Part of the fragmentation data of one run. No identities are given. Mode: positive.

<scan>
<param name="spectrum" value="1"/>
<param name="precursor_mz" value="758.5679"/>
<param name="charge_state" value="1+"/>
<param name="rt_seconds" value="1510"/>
<mzs>235.2268 342.2790 398.9950 407.4833 452.3297 480.3425 486.3554 495.3280 496.3895 509.1837 545.1260 588.5024 622.7687 639.0491 642.2029 670.2113 678.8867 698.3558 700.1450 722.1228 740.1976 740.8272</mzs>
<intensities>408 220 314 228 207 238 523 280 475 470 208 766 991 766 999 848 547 407 507 521 669 358</intensities>
</scan>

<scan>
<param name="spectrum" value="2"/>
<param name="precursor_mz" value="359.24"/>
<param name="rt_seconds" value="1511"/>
<mzs>149.0013 259.1861 265.0409 276.9851 288.0724 288.8697 294.9553 298.2428 301.3258 302.0452 313.1404 314.2578 315.0347 317.2031 317.8189 327.2753 330.1874 331.1965 332.3029 340.3749 341.2315 342.2600</mzs>
<intensities>106 161 112 113 98 96 104 144 144 155 165 232 182 167 105 95 119 280 259 245 999 413</intensities>
</scan>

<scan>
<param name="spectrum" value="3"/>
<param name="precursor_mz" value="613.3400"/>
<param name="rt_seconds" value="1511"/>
<mzs>244.0141 308.2326 367.3790 393.2345 395.6622 423.2274 445.1621 449.5017 450.8253 486.1746 515.2139 525.0815 529.3661 543.6404 544.5829 555.5878 567.2523 568.1650 570.1379 575.3079 595.1835 595.7532</mzs>
<intensities>142 205 257 183 302 136 174 264 184 141 411 277 134 191 155 205 201 158 189 196 999 117</intensities>
</scan>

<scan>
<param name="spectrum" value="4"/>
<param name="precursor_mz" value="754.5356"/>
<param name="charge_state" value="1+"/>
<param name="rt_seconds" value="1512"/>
<mzs>326.1188 357.3134 410.3111 434.1842 488.1123 499.2842 560.4822 571.4052 594.9474 611.1707 627.2164 628.4141 653.1913 667.4765 694.4589 695.4891 708.2466 711.2741 736.5554 737.1959 745.6743</mzs>
<intensities>25 88 77 78 39 34 79 243 22 42 122 38 92 57 123 999 45 57 96 50 110</intensities>
</scan>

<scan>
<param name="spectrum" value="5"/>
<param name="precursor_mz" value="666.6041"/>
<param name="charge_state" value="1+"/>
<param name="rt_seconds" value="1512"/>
<mzs>209.1648 276.0436 323.0497 387.3408 412.2868 439.0022 445.4516 447.4583 479.3836 508.7143 514.2166 520.2498 534.1456 569.4661 586.2948 612.2108 619.5145 620.4343 630.5470 638.9219 648.3204 649.3857</mzs>
<intensities>229 512 251 308 283 331 234 232 318 584 387 263 309 286 293 247 649 370 337 300 920 999</intensities>
</scan>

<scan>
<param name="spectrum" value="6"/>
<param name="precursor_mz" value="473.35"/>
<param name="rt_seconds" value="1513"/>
<mzs>158.1334 238.2730 259.0742 323.1729 334.2855 345.1572 391.1039 396.1782 402.2256 413.2332 415.1816 420.1897 429.1131 430.1025 431.0988 431.7359 435.4257 436.9503 445.3290 455.3097 456.0828 458.1920</mzs>
<intensities>44 42 43 64 52 95 66 77 49 747 55 123 322 212 999 54 59 72 110 523 275 49</intensities>
</scan>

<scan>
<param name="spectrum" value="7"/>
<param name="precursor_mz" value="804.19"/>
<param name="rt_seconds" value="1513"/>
<mzs>323.9167 383.1418 418.3752 421.4442 435.9624 569.2184 623.2675 624.3193 682.4566 705.9421 713.6021 723.9022 744.2473 759.4706 780.6274 785.1667 786.1310 787.2374 804.1937</mzs>
<intensities>26 260 123 136 177 66 257 148 586 420 659 313 320 115 379 30 89 173 999</intensities>
</scan>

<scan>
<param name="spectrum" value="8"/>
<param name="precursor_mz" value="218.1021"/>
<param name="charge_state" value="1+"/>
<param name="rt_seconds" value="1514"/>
<mzs>122.1364 125.8981 131.0113 158.0117 161.9080 167.9509 172.0588 174.1423 175.1019 176.0526 176.9745 177.8871 182.1389 185.1532 185.9979 189.1182 190.1725 192.2119 200.0335 201.0170 202.9833 204.0615</mzs>
<intensities>61 258 56 90 148 418 82 158 95 188 147 59 55 49 535 157 190 89 999 100 195 121</intensities>
</scan>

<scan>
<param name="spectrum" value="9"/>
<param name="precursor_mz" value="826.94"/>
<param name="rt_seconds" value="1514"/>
<mzs>301.2984 315.0884 326.0105 414.1788 430.1768 460.3964 475.1683 500.3324 524.5021 541.3942 580.3648 593.2412 624.8519 729.2175 747.1272 752.4493 766.1394 783.1691 790.4160 791.6623 809.3652 826.9465</mzs>
<intensities>401 506 588 387 500 256 282 426 253 415 999 323 363 419 586 616 495 309 473 482 318 901</intensities>
</scan>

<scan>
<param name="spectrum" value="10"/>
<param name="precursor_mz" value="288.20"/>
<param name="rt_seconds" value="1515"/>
<mzs>112.8964 119.8988 150.0153 162.8928 174.0696 202.0656 204.1249 213.9321 215.9509 229.2717 231.0328 232.1511 242.2117 243.0641 244.1426 245.1858 245.8611 252.3133 258.3009 260.0919 270.0758 271.1246</mzs>
<intensities>63 65 72 99 81 62 159 91 159 345 148 156 153 156 199 202 97 131 152 369 999 687</intensities>
</scan>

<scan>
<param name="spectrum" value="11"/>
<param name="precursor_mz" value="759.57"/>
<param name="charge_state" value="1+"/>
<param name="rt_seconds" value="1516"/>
<mzs>334.9446 357.0279 379.0320 405.2344 408.1232 415.2462 467.5063 605.1511 638.9159 648.4034 650.4968 657.0867 659.0823 671.5140 673.5361 683.6622 696.2385 697.0854 714.9686 729.3614 731.6679 741.3932</mzs>
<intensities>90 124 184 413 528 413 235 155 211 240 157 266 281 187 81 344 210 145 372 140 541 999</intensities>
</scan>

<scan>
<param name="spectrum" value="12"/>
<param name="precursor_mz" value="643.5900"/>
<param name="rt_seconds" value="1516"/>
<mzs>274.9196 286.9854 315.2047 336.4138 342.7817 353.4102 425.7558 441.3766 475.7396 484.3761 507.3380 510.1363 518.1592 523.2389 527.0701 567.0680 597.0583 599.3546 600.1558 607.1436 625.7354 626.3544</mzs>
<intensities>311 270 223 169 206 386 224 179 175 171 261 360 425 245 179 344 999 324 565 270 601 856</intensities>
</scan>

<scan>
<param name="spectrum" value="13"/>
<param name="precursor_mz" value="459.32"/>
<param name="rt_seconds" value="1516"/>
<mzs>282.3239 285.1794 288.2749 325.1586 331.3126 338.9183 343.1203 371.2292 373.2357 376.2758 382.2930 397.2923 401.4175 403.2512 413.2604 415.2292 417.2534 423.3254 429.3165 441.1501 442.0522 443.1566</mzs>
<intensities>114 130 208 113 102 107 355 247 106 189 122 129 91 103 173 338 348 102 101 999 505 123</intensities>
</scan>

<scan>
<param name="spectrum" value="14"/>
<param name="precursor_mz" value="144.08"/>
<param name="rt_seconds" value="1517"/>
<mzs>58.9520 72.0082 73.9970 83.0215 84.9669 95.8826 98.0082 99.0719 125.9383</mzs>
<intensities>106 28 32 46 999 20 60 39 132</intensities>
</scan>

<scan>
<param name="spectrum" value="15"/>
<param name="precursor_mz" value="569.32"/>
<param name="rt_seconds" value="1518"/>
<mzs>278.0193 296.2843 313.0728 328.9480 388.4673 395.3120 409.3300 416.2617 490.1904 495.1300 496.5448 509.4286 512.5675 525.1516 527.2357 532.3964 533.1987 539.2845 540.2601 550.7548 551.3212 551.9918</mzs>
<intensities>353 242 525 235 286 266 546 240 360 246 429 266 297 336 305 244 356 235 302 566 999 499</intensities>
</scan>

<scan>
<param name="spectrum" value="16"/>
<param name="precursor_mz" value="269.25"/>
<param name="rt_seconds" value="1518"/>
<mzs>157.1759 185.0700 193.9780 194.8342 199.0862 209.1545 210.2553 211.1140 213.1664 219.2710 222.9534 224.1431 225.2125 225.9566 227.2398 227.9770 237.1139 241.1063 242.2707 251.1312 252.1028 252.9540</mzs>
<intensities>77 76 84 131 131 75 66 95 96 278 116 150 88 77 209 155 999 185 74 778 230 72</intensities>
</scan>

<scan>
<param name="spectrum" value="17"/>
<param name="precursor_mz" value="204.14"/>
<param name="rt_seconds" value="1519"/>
<mzs>122.0731 125.8967 134.1286 136.0007 137.9650 144.0163 148.0371 156.1901 160.1307 161.1671 161.9809 167.9550 174.9210 176.0991 186.0176 187.0046 188.9979</mzs>
<intensities>20 671 27 31 108 39 41 39 26 56 50 325 40 46 999 60 63</intensities>
</scan>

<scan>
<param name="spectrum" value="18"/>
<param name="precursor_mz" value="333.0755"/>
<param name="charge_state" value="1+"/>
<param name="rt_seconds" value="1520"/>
<mzs>189.0675 205.1239 231.1594 234.0726 263.1768 269.0642 271.0765 273.2823 274.2049 276.0986 286.1703 287.0028 288.1855 290.1566 292.1637 297.2585 301.1273 305.1617 314.1927 315.1242 316.0768 324.3399</mzs>
<intensities>54 89 123 51 52 57 190 179 131 65 71 132 134 53 52 65 104 139 323 999 116 71</intensities>
</scan>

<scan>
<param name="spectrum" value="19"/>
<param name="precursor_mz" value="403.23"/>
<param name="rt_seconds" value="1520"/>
<mzs>185.8823 241.1620 268.7056 272.9864 321.1940 328.7927 339.2387 343.1374 344.1883 345.1551 347.0532 358.1460 359.1735 360.0157 360.8065 374.9118 385.0937 386.1451 389.1099</mzs>
<intensities>23 27 34 153 50 999 23 39 34 47 20 57 84 23 59 36 187 40 26</intensities>
</scan>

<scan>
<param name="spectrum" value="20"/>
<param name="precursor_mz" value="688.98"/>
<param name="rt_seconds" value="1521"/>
<mzs>332.2449 343.0643 379.2195 388.2464 397.1674 451.3295 468.1512 471.1784 477.2473 512.2262 560.7357 590.9684 609.4536 628.4183 630.4611 656.5511 661.3297 666.6235 667.3848 670.2335 671.3029 673.7391</mzs>
<intensities>264 261 549 363 505 543 315 273 500 303 416 380 290 366 421 542 574 910 327 999 297 274</intensities>
</scan>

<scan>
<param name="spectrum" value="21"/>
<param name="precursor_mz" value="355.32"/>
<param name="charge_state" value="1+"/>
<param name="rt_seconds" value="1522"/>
<mzs>187.1323 229.2249 268.2006 285.1178 295.2467 296.2583 297.1586 298.2521 309.9262 311.0355 312.0988 312.6643 313.3686 314.1691 327.1521 328.1992 331.3269 332.0551 337.0862 338.2822 340.1772 341.2537</mzs>
<intensities>69 85 138 81 116 88 90 89 92 215 181 81 270 999 163 105 72 348 556 230 134 68</intensities>
</scan>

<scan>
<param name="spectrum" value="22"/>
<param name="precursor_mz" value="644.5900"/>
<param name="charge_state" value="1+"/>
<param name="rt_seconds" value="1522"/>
<mzs>217.0766 258.2178 335.3929 344.1438 364.0689 370.1776 392.1836 436.2222 461.2290 495.6527 517.2238 544.8151 571.4240 599.0208 600.0203 601.1761 607.6354 609.2386 625.6900 626.3090 627.1595 635.1594</mzs>
<intensities>800 449 459 544 383 410 860 364 398 849 760 389 503 450 462 721 410 332 354 999 994 361</intensities>
</scan>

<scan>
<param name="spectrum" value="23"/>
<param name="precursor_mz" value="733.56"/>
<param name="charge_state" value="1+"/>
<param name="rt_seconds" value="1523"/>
<mzs>349.0952 394.9191 409.1248 476.3278 521.3530 535.1932 557.0539 569.5352 581.0180 605.2747 634.3906 644.0862 651.3999 653.9521 659.0017 668.8336 670.0319 687.1615 690.2401 695.3002 715.0845 716.0986</mzs>
<intensities>399 239 468 259 207 431 573 210 217 209 234 222 196 189 246 309 361 195 315 274 999 284</intensities>
</scan>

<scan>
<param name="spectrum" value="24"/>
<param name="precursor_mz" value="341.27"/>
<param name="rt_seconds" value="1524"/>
<mzs>203.1081 218.1526 237.1633 243.1889 253.1627 254.1232 254.8657 260.3168 268.3219 282.0734 283.0941 287.1787 295.2148 297.1151 298.0351 305.0424 309.1479 313.1226 314.2014 323.1447 324.1780 327.0378</mzs>
<intensities>84 78 73 72 68 75 78 115 81 152 153 81 72 144 270 152 107 75 102 999 673 73</intensities>
</scan>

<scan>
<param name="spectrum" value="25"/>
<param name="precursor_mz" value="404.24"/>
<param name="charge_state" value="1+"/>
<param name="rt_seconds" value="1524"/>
<mzs>213.1009 214.0793 251.7644 254.9830 269.7180 273.1493 273.9358 311.9811 316.3108 320.3264 329.0177 329.9266 342.2277 360.4204 361.1562 362.1407 368.2611 385.3182 386.1586 386.8500 387.3700 389.1079</mzs>
<intensities>36 35 27 26 64 46 131 25 20 22 225 999 33 97 138 160 23 37 367 96 54 25</intensities>
</scan>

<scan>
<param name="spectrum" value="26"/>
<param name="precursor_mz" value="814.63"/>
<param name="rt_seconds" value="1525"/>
<mzs>373.3982 383.2910 394.3448 478.9554 481.0106 481.9833 492.4443 531.5427 556.9388 576.9935 617.2480 696.7187 698.9071 754.5093 756.0284 764.5367 768.1400 770.0981 778.1129 782.3759 786.0350 796.3127</mzs>
<intensities>319 207 241 269 268 252 134 143 146 222 189 166 310 817 154 245 115 539 149 232 220 999</intensities>
</scan>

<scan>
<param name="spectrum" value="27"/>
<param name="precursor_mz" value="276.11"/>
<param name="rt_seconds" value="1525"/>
<mzs>106.9179 119.0441 137.1395 159.9364 188.1692 198.1799 202.1898 214.2253 216.1161 217.0626 218.1392 220.0836 230.1910 231.0229 232.0607 234.1071 240.2137 244.0791 248.1645 258.0507 258.9329 261.2176</mzs>
<intensities>44 41 43 43 57 69 111 100 88 75 57 76 115 80 163 156 51 67 76 999 169 81</intensities>
</scan>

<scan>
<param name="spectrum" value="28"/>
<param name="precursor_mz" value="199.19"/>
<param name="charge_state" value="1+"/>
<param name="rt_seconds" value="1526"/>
<mzs>69.0670 81.9480 83.0528 86.0142 96.1340 97.0318 108.0827 110.9008 112.0613 115.0714 122.0065 125.1173 128.9924 138.9635 142.9500 153.1011 154.9897 157.0693 167.0287 171.1997 181.0641 182.1868</mzs>
<intensities>106 141 140 139 169 135 198 193 149 120 114 129 84 195 138 316 135 263 233 117 999 248</intensities>
</scan>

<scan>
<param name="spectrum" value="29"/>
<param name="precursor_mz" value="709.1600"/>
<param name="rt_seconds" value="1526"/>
<mzs>347.1256 505.0303 507.4492 508.9727 519.2934 532.7905 548.1174 559.3813 563.5349 589.9852 593.4666 621.0609 627.9205 641.2959 647.3824 652.3331 662.9871 663.5005 670.9703 673.0342 690.3944 691.7792</mzs>
<intensities>95 171 163 187 421 136 102 113 151 273 99 332 188 342 258 348 326 122 216 999 322 144</intensities>
</scan>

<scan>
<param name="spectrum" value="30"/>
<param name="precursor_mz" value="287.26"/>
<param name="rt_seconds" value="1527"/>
<mzs>174.2216 175.0959 201.1065 212.1783 212.8913 227.1324 228.1878 229.1071 241.0913 242.2061 243.1909 244.0030 244.9880 245.9654 247.1672 252.2276 259.1242 260.1147 269.1010 270.0725 272.2180 273.0142</mzs>
<intensities>77 74 103 69 88 168 138 222 247 99 229 246 258 195 130 86 133 76 999 402 69 70</intensities>
</scan>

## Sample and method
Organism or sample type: Ircinia campana
Instrument: 7T LTQ FT Ultra, Thermo Fisher Scientific
Setting: near-shore hard bottom reef
Method: reverse phase LC, positive ESI, FT-ICR
Material: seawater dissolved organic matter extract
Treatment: inhalant reef water
Project: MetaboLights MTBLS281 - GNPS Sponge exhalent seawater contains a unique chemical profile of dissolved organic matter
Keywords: Coral reef sea water
Accession: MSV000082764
